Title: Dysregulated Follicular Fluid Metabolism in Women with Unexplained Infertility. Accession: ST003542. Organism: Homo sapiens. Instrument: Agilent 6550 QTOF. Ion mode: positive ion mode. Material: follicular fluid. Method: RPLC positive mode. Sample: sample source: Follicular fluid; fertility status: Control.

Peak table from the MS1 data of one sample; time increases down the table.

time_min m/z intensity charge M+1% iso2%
10.54 686.4590 7.3e3 - - -
10.54 546.4820 6.7e3 - - -
10.54 526.4727 6.5e3 - - -
10.54 858.5751 6.3e3 - - -
10.54 555.5092 6.3e3 - - -
10.54 530.4704 5.8e3 - - -
10.59 345.2049 2.0e4 - - -
10.59 631.4837 1.9e4 - - -
10.59 682.5528 1.9e4 1 50 -
10.59 585.4261 1.6e4 1 50 -
10.59 580.4295 1.5e4 1 47 -
10.59 583.4095 1.5e4 - - -
10.59 700.5548 1.2e4 - - -
10.59 467.4015 1.1e4 - - -
10.59 814.5500 1.1e4 1 55 -
10.59 264.2647 9.1e3 - - -
10.59 273.1838 8.1e3 - - -
10.65 569.3754 2.1e4 - - -
10.65 661.5196 2.0e4 1 48 -
10.65 594.4612 2.0e4 - - -
10.65 547.3941 1.9e4 1 39 -
10.65 413.3715 1.6e4 - - -
10.65 526.5110 1.5e4 1 39 -
10.65 752.5781 1.5e4 1 47 -
10.65 708.5490 1.3e4 - - -
10.65 165.0882 1.0e4 - - -
10.65 567.4123 9.8e3 - - -
10.65 637.4605 9.0e3 - - -
10.65 656.5686 8.8e3 - - -
10.65 653.4313 8.5e3 - - -
10.65 227.1969 7.2e3 - - -
10.65 608.4556 6.3e3 - - -
10.65 634.5280 5.9e3 - - -
10.65 615.9491 5.6e3 - - -
10.65 840.5639 4.8e3 - - -
10.65 818.5775 4.5e3 - - -
10.71 557.5120 1.8e4 1 43 -
10.71 383.3114 1.6e4 - - -
10.71 551.4167 1.4e4 - - -
10.71 687.5342 1.4e4 1 58 -
10.71 790.5487 1.3e4 1 60 -
10.71 796.6035 1.3e4 1 51 -
10.71 591.4898 1.1e4 - - -
10.71 840.6299 1.0e4 - - -
10.71 796.5384 8.7e3 1 54 -
10.71 659.4766 8.4e3 - - -
10.71 476.3580 7.0e3 - - -
10.71 681.4841 6.9e3 - - -
10.71 736.5722 6.6e3 1 67 -
10.71 962.6595 6.3e3 - - -
10.71 651.4748 5.8e3 - - -
10.71 311.2912 3.9e3 - - -
10.71 567.5667 3.9e3 - - -
10.75 584.5472 1.6e4 1 41 -
10.75 654.5575 1.5e4 - - -
10.75 800.5684 1.3e4 1 55 -
10.75 772.5394 1.2e4 1 52 -
10.75 719.5572 1.1e4 - - -
10.75 678.4897 1.1e4 1 49 -
10.75 822.5564 7.8e3 1 54 -
10.75 612.5457 6.6e3 - - -
10.75 824.5679 6.3e3 1 51 -
10.75 824.6309 5.9e3 - - -
10.75 617.5076 4.0e3 - - -
10.80 582.5640 1.3e4 - - -
10.80 715.5646 9.8e3 - - -
10.80 282.2752 9.1e3 - - -
10.80 802.5809 7.7e3 1 63 -
10.80 711.5280 7.6e3 - - -
10.80 124.9980 6.7e3 - - -
10.80 668.5396 6.5e3 - - -
10.80 721.5671 6.1e3 - - -
10.80 836.6117 5.4e3 - - -
10.80 685.5533 5.3e3 - - -
10.80 609.3876 5.3e3 - - -
10.80 826.5867 4.6e3 1 57 -
10.80 554.5417 4.1e3 - - -
10.80 788.5183 3.7e3 - - -
10.80 880.6368 3.7e3 - - -
10.80 738.5010 3.4e3 - - -
10.80 786.4930 3.3e3 - - -
10.80 606.5346 3.2e3 - - -
10.85 600.5094 1.5e4 1 59 -
10.85 778.5325 1.3e4 1 40 -
10.85 599.4945 8.6e3 - - -
10.85 575.4942 8.4e3 - - -
10.85 716.5633 8.1e3 - - -
10.85 707.5304 6.2e3 - - -
10.85 551.3252 5.4e3 - - -
10.85 685.4258 4.3e3 - - -
10.85 625.5103 3.9e3 - - -
10.85 680.5719 3.2e3 - - -
10.91 722.5164 1.6e4 - - -
10.91 717.5789 1.3e4 1 48 -
10.91 694.4875 1.3e4 - - -
10.91 700.5194 1.2e4 - - -
10.91 565.5583 1.1e4 - - -
10.91 743.5443 9.9e3 - - -
10.91 718.5345 7.9e3 - - -
10.91 740.5902 6.7e3 1 47 -
